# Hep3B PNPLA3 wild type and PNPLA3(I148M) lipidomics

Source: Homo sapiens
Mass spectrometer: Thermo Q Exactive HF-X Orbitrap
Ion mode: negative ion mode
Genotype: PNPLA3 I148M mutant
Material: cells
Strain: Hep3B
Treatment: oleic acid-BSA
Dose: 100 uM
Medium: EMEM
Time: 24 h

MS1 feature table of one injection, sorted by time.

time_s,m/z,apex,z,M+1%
708,795.5904,1.1e5,-,-
708,787.5734,9.3e4,-,-
708,1529.1481,8.9e4,-,-
708,1548.1155,8.8e4,1,80
708,1565.1421,7.1e4,-,-
708,780.5354,6.7e4,-,-
708,881.5640,6.6e4,-,-
708,799.6562,6.5e4,-,-
709,1543.1656,2.4e5,1,87
709,927.5635,1.5e5,-,-
709,904.6085,9.7e4,-,-
709,898.5700,9.1e4,-,-
709,911.5821,7.8e4,1,71
709,1001.5662,4.9e4,-,-
709,211.0971,4.8e4,-,-
710,1581.1811,1.8e5,1,95
710,676.4925,1.3e5,1,56
710,798.0012,1.1e5,-,-
710,1563.1319,9.8e4,-,-
710,995.5495,6.8e4,-,-
710,823.5495,1.8e5,-,-
710,758.5800,1.1e5,-,-
710,722.5119,6.0e4,-,-
710,749.5740,5.8e4,-,-
711,1611.1493,6.6e4,1,107
711,440.4190,6.4e4,-,-
711,207.0883,4.5e4,-,-
712,650.4978,3.2e5,1,46
712,933.5795,1.8e5,-,-
712,899.5661,1.4e5,1,58
712,1574.1299,1.2e5,1,95
712,920.5649,8.7e4,1,72
712,928.5676,7.8e4,-,-
712,920.5173,7.3e4,1,82
712,1050.6963,7.1e4,-,-
712,790.1519,6.5e4,-,-
712,797.0790,5.8e4,-,-
712,1538.1224,4.3e4,-,-
713,731.5406,2.2e5,-,-
713,214.4057,1.4e5,-,-
713,784.1230,7.5e4,-,-
713,297.1530,5.5e4,-,-
714,329.0323,4.2e4,-,-
715,787.5987,1.4e5,-,-
715,862.5974,1.3e5,-,-
716,708.5466,2.3e5,-,-
716,926.5350,1.0e5,-,-
716,1562.1290,8.1e4,-,-
716,1122.7182,5.1e4,-,-
716,938.5365,4.5e4,-,-
716,851.5628,1.8e5,-,-
716,1100.2715,1.7e5,1,63
716,1099.2724,1.3e5,-,-
716,1600.1469,8.5e4,-,-
716,223.0280,8.1e4,-,-
716,851.6285,7.9e4,1,83
716,843.5371,7.8e4,-,-
716,645.1500,5.7e4,-,-
717,923.5840,1.2e5,-,-
717,743.6339,6.1e4,-,-
717,788.6003,5.2e4,-,-
718,810.5671,3.2e5,1,64
718,875.5663,2.2e5,1,76
718,1511.0894,9.7e4,-,-
718,236.1052,8.4e4,-,-
718,1486.0834,7.5e4,-,-
718,863.6007,6.4e4,-,-
719,849.5496,3.8e5,-,-
719,885.5636,1.8e5,-,-
719,914.5840,1.6e5,-,-
719,757.5582,1.2e5,-,-
719,1537.1119,1.1e5,-,-
719,869.5539,9.9e4,-,-
719,878.5137,7.9e4,-,-
719,454.4348,6.6e4,-,-
720,770.4962,1.1e5,-,-
720,743.5952,9.2e4,-,-
720,719.5866,8.1e4,-,-
720,798.5374,7.9e4,-,-
720,203.0597,7.2e4,-,-
720,838.5907,6.5e4,-,-
720,1507.0585,6.0e4,1,110
720,952.5509,5.0e4,-,-
720,732.6246,4.9e4,-,-
721,764.9049,1.0e5,-,-
721,1550.1149,7.6e4,-,-
721,758.3992,6.0e4,-,-
721,297.1533,6.0e4,-,-
721,770.7247,5.6e4,-,-
721,1017.5235,5.3e4,-,-
721,1557.0758,4.6e4,-,-
722,762.6007,2.1e5,-,-
722,922.5796,2.1e5,-,-
722,735.5818,1.8e5,-,-
722,900.4984,1.4e5,1,52
722,1510.0847,1.3e5,-,-
722,1536.1076,1.2e5,-,-
722,1530.0513,1.2e5,1,80
722,1512.0974,1.0e5,1,90
722,1653.0958,9.5e4,1,114
722,1023.5414,8.7e4,-,-
722,860.5927,7.6e4,-,-
722,829.5338,7.4e4,-,-
722,764.1328,7.4e4,3,165
722,315.2540,5.2e4,-,-
722,841.6239,5.2e4,-,-
722,462.3230,4.7e4,-,-
723,736.5507,1.6e5,1,38
723,425.4000,1.4e5,-,-
723,294.1794,1.1e5,-,-
723,1538.1123,1.1e5,-,-
723,894.4827,1.1e5,1,73
723,482.3360,7.1e4,-,-
723,468.4504,6.6e4,-,-
723,884.5646,3.0e5,-,-
723,837.5862,1.7e5,-,-
723,453.4315,1.5e5,-,-
723,242.1760,8.1e4,-,-
723,1556.0704,6.2e4,-,-
723,233.9303,6.2e4,-,-
723,523.5095,6.1e4,-,-
723,744.5983,5.9e4,-,-
723,482.4671,5.7e4,-,-
723,1519.1442,5.2e4,-,-
723,820.5875,4.8e4,-,-
724,760.5506,2.3e5,-,-
724,756.5556,1.8e5,-,-
724,672.4979,1.2e5,-,-
724,227.0922,4.4e4,-,-
725,1539.1186,8.2e4,1,70
725,1496.0682,6.5e4,-,-
725,511.4739,6.4e4,-,-
725,239.0922,6.4e4,-,-
725,766.9447,5.1e4,-,-
725,868.5981,4.9e4,-,-
726,896.4968,1.6e5,-,-
726,902.5143,1.5e5,1,53
726,831.6473,9.5e4,1,60
727,836.5823,3.2e5,-,-
727,796.5120,2.8e5,1,51
727,748.6151,7.8e4,-,-
727,221.1543,6.3e4,-,-
727,727.6004,5.9e4,-,-
727,858.4832,5.8e4,-,-
727,329.2335,4.9e4,-,-
727,294.9821,4.4e4,-,-
728,757.6469,3.8e5,1,42
728,848.5442,1.2e5,-,-
728,1304.0488,9.9e4,-,-
728,202.9284,6.0e4,-,-
728,864.4991,4.8e4,-,-
729,626.5366,6.6e4,-,-
729,426.4036,6.4e4,-,-
729,582.7658,1.6e5,1,42
729,1120.0226,1.2e5,1,87
729,566.5155,8.1e4,-,-
729,537.5304,6.5e4,-,-
729,302.8318,6.4e4,-,-
729,786.5681,6.3e4,-,-
729,211.0972,5.1e4,-,-
730,473.2824,2.0e5,1,38
730,214.1346,1.5e5,-,-
730,582.2420,1.4e5,-,-
730,608.5065,1.1e5,-,-
730,339.1999,8.6e4,-,-
730,578.4125,6.9e4,-,-
730,681.6162,5.5e4,-,-
731,696.4880,3.8e5,1,65
731,861.5508,2.8e5,-,-
731,846.5275,1.3e5,1,37
731,1290.0355,9.0e4,-,-
731,1275.7931,8.8e4,1,75
731,584.5447,6.6e4,-,-
731,297.1529,5.4e4,-,-
732,934.6480,2.9e5,1,47
732,735.5195,2.2e5,1,35
732,467.4468,1.5e5,-,-
732,888.4981,1.3e5,1,62
732,882.4820,1.0e5,-,-
732,621.5216,7.3e4,-,-
732,578.4364,7.2e4,-,-
732,952.5503,7.1e4,-,-
732,313.2386,6.4e4,-,-
733,244.9852,1.4e5,-,-
733,737.6779,9.6e4,1,50
733,816.5099,8.7e4,-,-
733,280.9831,6.4e4,-,-
733,462.3227,4.2e4,-,-
734,570.5106,1.9e5,1,40
734,1122.7159,1.9e5,1,66
734,638.4981,1.0e5,-,-
734,742.6327,7.0e4,-,-
735,862.5578,2.1e5,1,55
735,763.6022,1.6e5,1,41
735,248.9725,1.0e5,-,-
735,212.9105,6.4e4,-,-
735,299.2591,4.1e4,-,-
736,241.9960,9.0e4,-,-
736,207.0883,6.2e4,-,-
736,897.5038,5.8e4,-,-
